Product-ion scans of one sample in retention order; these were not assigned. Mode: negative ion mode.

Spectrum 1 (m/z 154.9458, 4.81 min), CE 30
154.9458 100; 72.9913 3; 71.9861 1

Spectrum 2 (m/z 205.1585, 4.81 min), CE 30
205.1583 100; 201.1741 2; 87.3955 2; 170.0978 2; 75.3002 1; 109.2111 1

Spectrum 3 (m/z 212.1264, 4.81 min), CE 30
148.1116 100; 146.0959 49; 92.0490 36; 140.9998 32; 156.0110 26; 136.0421 24

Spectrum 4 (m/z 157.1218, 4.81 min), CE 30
157.1219 100; 113.9246 57; 98.9377 13; 93.0525 6; 113.0960 4; 75.0071 4; 96.9749 4; 111.0798 3; 97.9308 3

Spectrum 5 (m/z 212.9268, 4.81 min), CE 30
149.1150 100; 147.0994 43; 142.0034 19; 93.0522 19; 92.0490 15; 140.9998 14; 136.0418 13; 157.0134 11; 156.0110 9; 148.1116 7; 137.0451 6

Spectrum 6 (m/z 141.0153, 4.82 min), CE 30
99.1206 100; 135.1388 77; 96.1016 77; 89.6877 65

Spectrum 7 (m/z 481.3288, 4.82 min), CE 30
191.1929 100; 131.7610 94; 208.4273 92; 124.6383 92; 87.6442 88; 105.4739 88

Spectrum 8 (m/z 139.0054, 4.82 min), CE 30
96.9585 100; 139.0051 38

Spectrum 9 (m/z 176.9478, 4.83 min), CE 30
156.9414 100; 176.9480 14; 158.9380 9; 94.9789 7

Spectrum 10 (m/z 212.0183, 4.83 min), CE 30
148.1116 100; 146.0958 47; 140.9999 32; 92.0489 29; 136.0421 23; 156.0110 23

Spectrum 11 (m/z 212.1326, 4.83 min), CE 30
148.1116 100; 146.0959 54; 140.9999 35; 92.0490 30; 156.0109 24; 136.0420 24; 134.0265 6

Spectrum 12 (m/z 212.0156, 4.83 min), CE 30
148.1115 100; 146.0959 46; 140.9998 31; 92.0489 29; 136.0421 24; 156.0109 24; 134.0264 5

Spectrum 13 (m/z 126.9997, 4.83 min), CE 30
86.8027 100

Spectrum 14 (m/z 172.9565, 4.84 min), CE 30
154.9458 100; 172.9564 21

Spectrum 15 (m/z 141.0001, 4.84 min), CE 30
81.8747 100; 117.9905 97; 129.0317 95; 138.8221 91; 100.9050 85; 133.1154 85; 93.0470 84; 99.1270 81; 102.9488 78; 133.8987 74

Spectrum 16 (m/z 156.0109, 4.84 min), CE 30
156.0109 100; 92.0490 48; 79.9796 4; 78.9719 2

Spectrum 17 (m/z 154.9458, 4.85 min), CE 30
154.9457 100; 72.9913 5; 135.8221 1

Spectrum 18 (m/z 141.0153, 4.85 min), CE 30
133.5088 100; 104.0591 89

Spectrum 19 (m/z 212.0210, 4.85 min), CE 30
148.1116 100; 146.0959 46; 140.9998 33; 92.0490 30; 136.0422 21; 156.0111 20; 134.0267 4

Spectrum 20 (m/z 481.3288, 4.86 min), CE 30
391.2318 100; 184.5878 69; 82.4188 67; 367.8615 67; 71.5228 64; 85.1734 63; 164.4729 60

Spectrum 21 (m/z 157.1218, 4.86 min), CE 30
157.1219 100; 113.9246 55; 98.9374 16; 75.0070 11; 93.0524 9; 113.0958 2; 128.8742 2

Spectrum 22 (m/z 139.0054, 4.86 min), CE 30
96.9585 100; 139.0054 25

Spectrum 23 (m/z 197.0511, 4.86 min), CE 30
154.9459 100; 176.9282 39; 142.3509 28; 75.5386 27; 160.6609 24; 109.7930 24; 78.2883 23; 136.4982 22

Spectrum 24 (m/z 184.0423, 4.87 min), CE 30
184.0421 100; 166.0322 9; 76.9685 2; 94.9789 2; 182.0259 2

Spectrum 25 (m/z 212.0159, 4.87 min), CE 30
148.1115 100; 146.0959 47; 92.0489 34; 141.0000 34; 136.0423 26; 156.0107 24; 134.0268 5

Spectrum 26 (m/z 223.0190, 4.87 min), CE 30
141.0154 100; 201.1494 9; 180.8804 5; 74.0102 4

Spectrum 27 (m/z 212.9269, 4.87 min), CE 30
149.1151 100; 147.0995 50; 142.0033 19; 93.0521 19; 136.0422 17; 157.0142 17; 92.0491 17; 140.9998 16; 137.0456 9; 156.0110 8; 148.1118 6

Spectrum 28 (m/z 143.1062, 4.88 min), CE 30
143.1062 100; 135.7076 30

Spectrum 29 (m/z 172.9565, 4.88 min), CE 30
154.9458 100; 172.9564 20

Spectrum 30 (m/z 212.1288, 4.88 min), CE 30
148.1116 100; 146.0959 47; 140.9999 32; 92.0489 29; 136.0421 24; 156.0110 19; 134.0266 6

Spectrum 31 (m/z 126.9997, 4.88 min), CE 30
102.1629 100; 103.1142 98; 120.9999 96; 106.4695 88

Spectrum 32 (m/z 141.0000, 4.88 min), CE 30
124.8911 100; 119.0288 98

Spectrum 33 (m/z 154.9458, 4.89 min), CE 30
154.9458 100; 72.9913 1; 97.9869 1; 151.8419 1

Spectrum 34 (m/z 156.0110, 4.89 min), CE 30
156.0110 100; 92.0490 49; 79.9796 3; 78.9716 3

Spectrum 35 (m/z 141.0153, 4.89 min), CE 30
82.2143 100; 133.8107 95; 81.3828 93

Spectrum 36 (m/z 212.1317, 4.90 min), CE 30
148.1116 100; 146.0958 51; 140.9998 37; 92.0489 34; 156.0108 25; 136.0421 21; 134.0263 6

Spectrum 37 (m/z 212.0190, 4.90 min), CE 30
148.1116 100; 146.0959 49; 140.9999 33; 92.0489 31; 136.0422 22; 156.0109 20; 134.0266 6

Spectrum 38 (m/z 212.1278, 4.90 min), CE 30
148.1115 100; 146.0959 49; 140.9999 34; 92.0490 33; 136.0421 24; 156.0111 23; 197.0696 5; 134.0264 5

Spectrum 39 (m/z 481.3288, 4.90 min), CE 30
391.2347 100; 230.0503 76; 195.9747 73; 203.0164 72; 217.7491 71

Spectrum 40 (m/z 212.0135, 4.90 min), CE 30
148.1115 100; 146.0960 47; 92.0490 35; 140.9998 33; 156.0110 21; 136.0422 20; 134.0265 6

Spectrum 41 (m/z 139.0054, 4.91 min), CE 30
96.9585 100; 139.0051 24; 71.1835 4; 93.6718 4

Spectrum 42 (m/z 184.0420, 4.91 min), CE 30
184.0420 100; 166.0316 12; 76.9686 6; 94.9786 2; 182.0253 2; 163.8108 2

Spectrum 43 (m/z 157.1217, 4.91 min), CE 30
157.1218 100; 113.9246 48; 98.9378 14; 75.0072 10; 93.0524 5; 113.0960 3; 139.0752 3; 141.0939 2

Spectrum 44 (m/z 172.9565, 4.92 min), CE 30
154.9457 100; 172.9564 19

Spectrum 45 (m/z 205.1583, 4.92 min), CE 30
205.1584 100; 201.2150 4; 190.0904 2; 89.3510 2; 130.6100 2; 122.3951 2

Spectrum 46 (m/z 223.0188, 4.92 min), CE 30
141.0152 100; 203.0218 7; 203.0027 7

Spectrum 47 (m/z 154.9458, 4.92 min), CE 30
154.9458 100; 72.9913 2; 95.0474 1; 114.0665 1

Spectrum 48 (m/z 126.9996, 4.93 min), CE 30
101.6822 100; 104.3789 87

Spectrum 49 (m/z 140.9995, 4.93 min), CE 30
112.9294 100; 101.1040 91

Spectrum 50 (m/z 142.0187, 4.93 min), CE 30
109.3804 100; 117.6935 86

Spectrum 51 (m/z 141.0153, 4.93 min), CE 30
141.0177 100; 102.9826 88; 70.4615 87

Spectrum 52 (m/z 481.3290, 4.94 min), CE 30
201.1866 100; 73.9614 61; 391.2310 58; 254.1381 55; 219.9487 53

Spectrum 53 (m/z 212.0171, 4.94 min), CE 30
148.1116 100; 146.0959 49; 140.9998 35; 92.0490 29; 136.0421 24; 156.0108 23; 134.0267 6

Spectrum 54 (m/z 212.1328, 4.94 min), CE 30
148.1116 100; 146.0959 49; 140.9999 33; 92.0489 31; 156.0109 23; 136.0420 23; 134.0268 6

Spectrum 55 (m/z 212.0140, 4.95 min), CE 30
148.1116 100; 146.0958 44; 140.9997 34; 92.0489 32; 136.0422 23; 156.0106 19; 134.0266 6

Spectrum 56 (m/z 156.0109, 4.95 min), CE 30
156.0110 100; 92.0489 47; 79.9794 5; 78.9719 1

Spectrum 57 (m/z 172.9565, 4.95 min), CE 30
154.9457 100; 172.9564 19; 76.9683 2

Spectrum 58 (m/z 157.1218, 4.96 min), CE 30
157.1218 100; 113.9245 51; 98.9378 13; 93.0525 10; 75.0072 5; 96.9747 4; 92.0489 2; 97.9729 2

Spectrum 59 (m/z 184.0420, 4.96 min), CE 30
184.0421 100; 166.0310 10; 94.9790 3; 76.9685 2; 84.9007 2

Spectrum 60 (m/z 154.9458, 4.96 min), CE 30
154.9458 100; 72.9915 5; 88.8379 1; 73.0790 1

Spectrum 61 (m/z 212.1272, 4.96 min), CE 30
148.1116 100; 146.0959 46; 141.0000 31; 92.0489 30; 136.0421 23; 156.0109 20; 134.0265 5

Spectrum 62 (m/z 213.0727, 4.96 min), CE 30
149.1150 100; 147.0994 50; 142.0033 21; 92.0491 19; 93.0522 17; 141.0002 15; 157.0140 14; 136.0423 14; 137.0456 9; 148.1115 8; 156.0109 7

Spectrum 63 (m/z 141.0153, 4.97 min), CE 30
106.4765 100; 85.5042 98; 90.9699 91

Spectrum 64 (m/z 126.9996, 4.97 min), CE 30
72.6228 100; 84.8335 79; 76.7251 73

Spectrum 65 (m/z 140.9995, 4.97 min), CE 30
101.8628 100; 102.8709 96; 95.9630 88; 99.0482 87; 107.1308 86; 75.9953 83; 71.0397 83; 130.1577 83; 73.9443 82; 94.9293 81; 93.0354 80; 124.8914 78; 82.9744 75; 70.9263 74; 84.8755 73; 114.9312 72; 71.0444 68

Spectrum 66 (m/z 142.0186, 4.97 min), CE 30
106.5713 100

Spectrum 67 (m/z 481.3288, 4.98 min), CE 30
125.7151 100; 203.0184 92; 439.3208 77; 89.0773 76; 189.7619 74; 112.1937 69; 118.7146 64

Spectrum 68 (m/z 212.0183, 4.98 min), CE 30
148.1115 100; 146.0959 44; 140.9999 32; 92.0490 30; 136.0421 25; 156.0111 23; 134.0267 6

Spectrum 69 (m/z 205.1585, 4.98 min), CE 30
205.1585 100; 184.8340 2; 203.0146 2; 149.0979 1

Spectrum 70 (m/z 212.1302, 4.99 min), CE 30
148.1116 100; 146.0959 45; 141.0000 33; 92.0489 33; 136.0422 24; 156.0109 21; 134.0266 5

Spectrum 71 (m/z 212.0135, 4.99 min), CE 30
148.1115 100; 146.0958 44; 92.0489 31; 140.9998 31; 136.0423 21; 156.0108 18; 212.0109 6; 134.0265 5

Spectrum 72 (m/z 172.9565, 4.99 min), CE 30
154.9457 100; 172.9563 20

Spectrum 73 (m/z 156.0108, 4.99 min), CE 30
156.0108 100; 92.0490 45; 79.9795 4; 78.9717 2; 125.1571 1

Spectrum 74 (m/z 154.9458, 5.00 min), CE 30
154.9458 100; 72.9915 4; 122.0678 1

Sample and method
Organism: Homo sapiens
Acquired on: Thermo Q Exactive Plus Orbitrap
Preparation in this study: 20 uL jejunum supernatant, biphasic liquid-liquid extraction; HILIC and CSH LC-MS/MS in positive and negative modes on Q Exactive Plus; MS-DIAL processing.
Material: jejunum lumen supernatant
Method: CSH, negative mode
Time: time point 19
This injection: factor: Time point 19
Project: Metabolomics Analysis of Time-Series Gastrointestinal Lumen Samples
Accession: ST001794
